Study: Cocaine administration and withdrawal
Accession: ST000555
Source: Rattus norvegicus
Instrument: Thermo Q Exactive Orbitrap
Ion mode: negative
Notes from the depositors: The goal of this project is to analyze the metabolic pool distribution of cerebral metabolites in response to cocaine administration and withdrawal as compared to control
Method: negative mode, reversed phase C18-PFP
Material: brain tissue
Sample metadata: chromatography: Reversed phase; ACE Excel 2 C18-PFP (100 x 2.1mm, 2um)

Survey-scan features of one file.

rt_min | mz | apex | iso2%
5.44 | 972.5 | 3.0e4 | -
5.44 | 435.4 | 1.8e4 | -
5.45 | 894.9 | 3.3e4 | -
5.45 | 308.2 | 1.0e4 | -
5.46 | 417.5 | 2.3e4 | -
5.46 | 404.4 | 4.3e4 | -
5.46 | 364.6 | 4.2e4 | -
5.46 | 505.4 | 3.4e4 | -
5.46 | 261.3 | 1.9e4 | -
5.47 | 999.2 | 3.5e4 | -
5.47 | 868.2 | 3.3e4 | -
5.47 | 378.4 | 3.2e4 | -
5.47 | 921.9 | 2.5e4 | -
5.47 | 355.3 | 2.4e4 | -
5.47 | 87.2 | 2.0e4 | -
5.48 | 143.1 | 3.8e4 | -
5.48 | 439.5 | 3.4e4 | -
5.48 | 299.2 | 3.3e4 | -
5.48 | 836.4 | 3.1e4 | -
5.48 | 497.1 | 3.0e4 | -
5.48 | 971.6 | 2.0e4 | -
5.48 | 495.5 | 1.7e4 | -
5.48 | 600.1 | 4.2e4 | -
5.48 | 634.4 | 3.5e4 | -
5.48 | 553.2 | 3.2e4 | -
5.48 | 311.3 | 3.1e4 | -
5.48 | 621.2 | 2.3e4 | -
5.48 | 904.6 | 2.3e4 | -
5.48 | 850.5 | 2.0e4 | -
5.49 | 916.2 | 3.6e4 | -
5.49 | 843.6 | 3.3e4 | -
5.49 | 882.6 | 2.7e4 | -
5.49 | 647.7 | 2.7e4 | -
5.49 | 728.7 | 2.4e4 | -
5.49 | 761.8 | 1.3e4 | -
5.50 | 299.5 | 3.9e4 | -
5.50 | 427.1 | 3.7e4 | -
5.50 | 254.4 | 3.2e4 | -
5.50 | 223.3 | 1.3e4 | -
5.50 | 704.6 | 1.1e4 | -
5.50 | 608.0 | 1.0e4 | -
5.50 | 962.6 | 9.2e3 | -
5.50 | 904.3 | 3.7e4 | -
5.50 | 658.7 | 3.0e4 | -
5.50 | 227.3 | 2.2e4 | -
5.50 | 872.3 | 2.1e4 | -
5.50 | 291.2 | 1.8e4 | -
5.50 | 354.3 | 1.8e4 | -
5.50 | 978.5 | 1.2e4 | -
5.50 | 712.5 | 1.1e4 | -
5.50 | 590.3 | 1.0e4 | -
5.50 | 622.5 | 8.9e3 | -
5.51 | 888.0 | 4.1e4 | -
5.51 | 536.5 | 3.8e4 | -
5.51 | 653.2 | 3.4e4 | -
5.51 | 277.3 | 3.4e4 | -
5.51 | 682.8 | 3.1e4 | -
5.51 | 855.4 | 2.6e4 | -
5.51 | 910.1 | 1.8e4 | -
5.51 | 886.4 | 1.4e4 | -
5.51 | 661.8 | 1.4e4 | -
5.51 | 674.8 | 1.4e4 | -
5.51 | 523.4 | 1.0e4 | -
5.51 | 763.9 | 8.1e3 | -
5.51 | 109.1 | 6.5e3 | -
5.51 | 903.6 | 3.4e4 | -
5.51 | 555.7 | 2.1e4 | -
5.51 | 776.1 | 2.1e4 | -
5.51 | 383.4 | 2.0e4 | -
5.51 | 845.7 | 1.8e4 | -
5.51 | 951.0 | 1.1e4 | -
5.51 | 986.7 | 9.6e3 | -
5.51 | 388.6 | 9.2e3 | -
5.52 | 537.6 | 3.5e4 | -
5.52 | 858.4 | 2.8e4 | -
5.52 | 845.3 | 2.4e4 | -
5.52 | 91.0 | 2.3e4 | -
5.52 | 534.8 | 2.0e4 | -
5.52 | 923.8 | 1.7e4 | -
5.52 | 853.3 | 1.6e4 | -
5.52 | 237.2 | 1.5e4 | -
5.52 | 972.4 | 1.5e4 | -
5.52 | 979.3 | 1.5e4 | -
5.52 | 949.7 | 1.3e4 | -
5.52 | 748.9 | 1.0e4 | -
5.52 | 516.0 | 9.7e3 | -
5.52 | 824.9 | 7.8e3 | -
5.53 | 352.7 | 4.4e4 | -
5.53 | 859.3 | 2.7e4 | -
5.53 | 687.7 | 2.3e4 | -
5.53 | 941.3 | 1.3e4 | -
5.53 | 927.6 | 1.2e4 | -
5.53 | 954.2 | 9.9e3 | -
5.53 | 819.3 | 8.2e3 | -
5.53 | 921.4 | 8.1e3 | -
5.53 | 686.5 | 7.8e3 | -
5.53 | 817.4 | 7.3e3 | -
5.53 | 798.3 | 7.2e3 | -
5.53 | 280.4 | 3.2e4 | -
5.53 | 353.4 | 2.7e4 | -
